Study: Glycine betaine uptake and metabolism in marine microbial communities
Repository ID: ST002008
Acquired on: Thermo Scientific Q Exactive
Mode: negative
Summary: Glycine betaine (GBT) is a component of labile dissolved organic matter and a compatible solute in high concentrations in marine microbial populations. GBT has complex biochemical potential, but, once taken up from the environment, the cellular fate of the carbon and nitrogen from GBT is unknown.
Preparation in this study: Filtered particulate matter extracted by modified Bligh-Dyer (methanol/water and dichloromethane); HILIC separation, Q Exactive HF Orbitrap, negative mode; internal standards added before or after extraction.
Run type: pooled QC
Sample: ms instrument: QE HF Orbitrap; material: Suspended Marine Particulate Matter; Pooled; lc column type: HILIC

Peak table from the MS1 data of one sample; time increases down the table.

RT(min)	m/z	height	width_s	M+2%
19.26	84.019	3.3e5	9	-
19.26	116.024	3.2e5	11	-
19.26	146.072	3.0e5	13	-
19.26	76.003	2.9e5	19	-
19.26	188.057	2.3e5	9	-
19.26	123.019	2.1e5	26	-
19.26	100.039	2.0e5	56	-
19.26	98.035	1.8e5	8	-
19.26	203.094	1.6e5	9	-
19.26	150.030	1.6e5	10	-
19.26	161.083	1.6e5	10	-
19.26	104.024	1.5e5	6	-
19.26	117.019	1.4e5	16	-
19.28	215.074	2.2e5	37	-
19.28	127.050	1.6e5	19	-
19.28	210.078	1.4e5	19	-
19.28	101.023	1.4e5	23	-
19.28	245.914	1.4e5	8	-
19.32	253.903	9.5e4	5	-
19.36	222.915	1.5e5	23	-
19.37	61.036	3.6e5	7	-
19.40	134.981	1.5e5	29	-
19.40	165.019	1.2e5	15	-
19.43	119.024	3.0e5	13	-
19.43	172.062	2.2e5	8	-
19.43	157.011	1.4e5	6	-
19.43	249.970	1.1e5	10	-
19.45	245.914	1.6e5	8	-
19.47	133.059	1.7e5	10	-
19.47	184.062	1.5e5	13	-
19.47	191.094	1.5e5	7	-
19.47	203.929	1.5e5	18	-
19.47	133.984	1.3e5	13	-
19.47	72.992	1.3e5	10	-
19.47	225.089	1.1e5	9	-
19.48	63.999	1.6e5	8	-
19.50	66.009	7.4e5	8	-
19.50	94.004	2.0e5	8	-
19.50	80.011	1.9e5	10	-
19.50	61.037	1.8e5	28	-
19.50	165.078	1.4e5	9	-
19.51	244.903	8.6e4	10	-
19.53	60.870	7.2e5	16	-
19.54	61.005	2.6e5	27	-
19.54	60.979	2.2e5	6	-
19.54	214.080	1.5e5	39	-
19.54	171.138	1.1e5	7	-
19.56	61.010	2.4e5	19	-
19.59	132.983	4.8e5	287	-
19.59	265.910	2.1e5	26	-
19.59	188.954	2.1e5	65	-
19.61	249.970	1.1e5	9	-
19.64	138.019	1.6e5	26	-
19.65	304.921	1.7e5	9	-
19.67	191.057	1.5e5	13	-
19.67	133.984	1.3e5	9	-
19.69	61.002	4.1e5	10	-
19.69	129.091	1.2e5	17	-
19.70	253.903	1.1e5	10	-
19.70	129.030	8.8e4	12	-
19.73	227.959	1.7e5	27	-
19.73	174.067	1.1e5	15	-
19.75	108.019	5.8e5	7	-
19.75	160.051	3.9e5	4	-
19.75	173.046	3.8e5	5	-
19.75	116.024	3.4e5	6	-
19.75	61.005	3.0e5	6	-
19.75	60.978	2.7e5	8	-
19.75	150.030	2.5e5	17	-
19.75	133.040	2.5e5	8	-
19.75	120.019	1.9e5	22	-
19.75	138.030	1.6e5	32	-
19.75	151.051	1.5e5	7	-
19.75	108.039	1.3e5	15	-
19.75	98.035	1.3e5	9	-
19.75	193.073	1.3e5	7	-
19.75	188.057	1.2e5	8	-
19.75	146.055	9.4e4	5	-
19.77	337.907	1.8e5	43	-
19.77	128.034	1.3e5	8	-
19.78	66.009	7.8e5	12	-
19.78	76.987	6.3e5	9	-
19.78	93.008	4.3e5	6	-
19.78	76.003	3.2e5	7	-
19.78	69.008	3.1e5	9	-
19.78	67.029	2.7e5	8	-
19.78	84.019	2.6e5	10	-
19.78	190.974	1.9e5	68	-
19.80	114.935	1.2e5	15	-
19.80	232.924	8.8e4	14	-
19.81	60.979	3.0e5	36	-
19.81	61.010	1.9e5	11	-
19.84	222.915	1.3e5	25	-
19.84	134.981	1.3e5	8	-
19.84	112.998	1.1e5	9	-
19.86	256.911	1.9e5	33	-
19.86	112.985	1.4e5	9	-
19.87	193.073	1.8e5	5	-
19.87	134.071	1.6e5	34	-
19.87	108.056	1.4e5	8	-
19.87	133.059	1.2e5	14	-
19.89	203.929	1.5e5	12	-
19.91	60.973	1.4e5	6	-
19.91	72.992	1.4e5	16	-
19.91	165.077	1.3e5	15	-
19.92	120.056	7.0e5	6	-
19.92	90.009	5.9e5	16	-
19.92	61.003	5.8e5	7	-
19.92	201.078	2.8e5	31	-
19.92	178.062	2.5e5	9	-
19.92	108.039	2.0e5	14	-
19.92	225.089	1.4e5	18	-
19.92	161.083	1.4e5	7	-
19.92	117.019	1.1e5	13	-
19.94	121.051	7.5e5	9	-
19.94	60.967	5.9e5	18	-
19.94	144.056	3.0e5	9	-
19.94	135.056	2.0e5	9	-
19.94	156.056	1.6e5	9	-
19.94	191.093	1.5e5	14	-
19.94	183.067	1.4e5	9	-
19.94	119.060	1.4e5	9	-
19.94	200.094	1.4e5	22	-
19.94	210.078	1.4e5	13	-
19.94	213.089	1.3e5	12	-
19.94	203.093	1.2e5	7	-
19.94	135.019	1.0e5	9	-
19.97	141.030	9.9e4	8	-
20.00	61.036	3.3e5	50	-
20.00	61.027	3.3e5	30	-
20.02	205.159	1.8e5	56	-
20.02	135.944	1.5e5	60	-
20.02	190.062	8.0e4	8	-
20.03	128.034	1.3e5	8	-
20.05	82.040	6.8e5	9	-
20.05	84.019	3.0e5	3	-
20.05	94.004	2.6e5	9	-
20.05	139.050	2.3e5	17	-
20.05	161.083	1.8e5	5	-
20.05	151.051	1.7e5	15	-
20.05	94.029	1.7e5	20	-
20.05	110.024	1.7e5	11	-
20.05	198.956	1.2e5	14	-
20.06	61.005	2.7e5	9	-
20.06	60.978	2.3e5	11	-
20.06	133.984	1.6e5	26	-
20.06	88.003	1.4e5	14	-
20.06	285.906	1.2e5	7	-
20.08	61.005	2.4e5	13	-
20.08	184.062	2.0e5	30	-
20.08	193.073	2.0e5	7	-
20.08	191.057	1.6e5	16	-
20.11	236.915	1.1e5	15	-
20.13	215.074	1.5e5	64	-
20.13	129.091	1.1e5	23	-
20.16	61.027	3.5e5	20	-
20.16	203.929	1.4e5	6	-
20.17	112.998	1.4e5	8	-
20.21	171.067	7.9e5	8	-
20.21	159.067	6.6e5	9	-
20.21	175.062	6.4e5	9	-
20.21	133.051	6.4e5	9	-
20.21	107.043	5.4e5	10	-
20.21	189.078	5.1e5	9	-
20.21	123.055	5.0e5	28	-
20.21	186.078	4.8e5	10	-
20.21	216.089	3.9e5	9	-
20.21	187.062	3.9e5	12	-
20.21	172.062	3.7e5	10	-
20.21	146.072	3.6e5	9	-
20.21	198.078	3.4e5	14	-
20.21	119.024	3.3e5	9	-
20.21	133.040	3.0e5	18	-
20.21	173.046	2.9e5	17	-
20.21	210.078	2.6e5	9	-
20.21	227.960	2.3e5	16	-
20.21	188.057	2.3e5	17	-
20.21	185.083	2.3e5	11	-
20.21	139.050	2.3e5	7	-
20.21	228.089	2.0e5	8	-
20.21	174.067	1.9e5	9	-
20.21	183.067	1.9e5	7	-
20.21	205.073	1.8e5	40	-
20.21	200.057	1.8e5	9	-
20.21	156.056	1.7e5	6	-
20.21	134.981	1.6e5	91	-
20.21	117.019	1.5e5	15	-
20.21	200.094	1.4e5	7	-
20.21	161.083	1.4e5	6	-
20.21	176.046	1.4e5	9	-
20.21	164.082	1.3e5	7	-
20.22	162.067	5.7e5	8	-
20.22	202.073	4.0e5	6	-
20.22	160.051	3.6e5	6	-
20.22	190.073	2.2e5	25	-
20.22	108.056	1.8e5	19	-
20.22	80.011	1.7e5	34	-
20.22	98.035	1.5e5	7	-
20.22	151.050	1.4e5	7	-
20.22	193.073	1.3e5	9	-
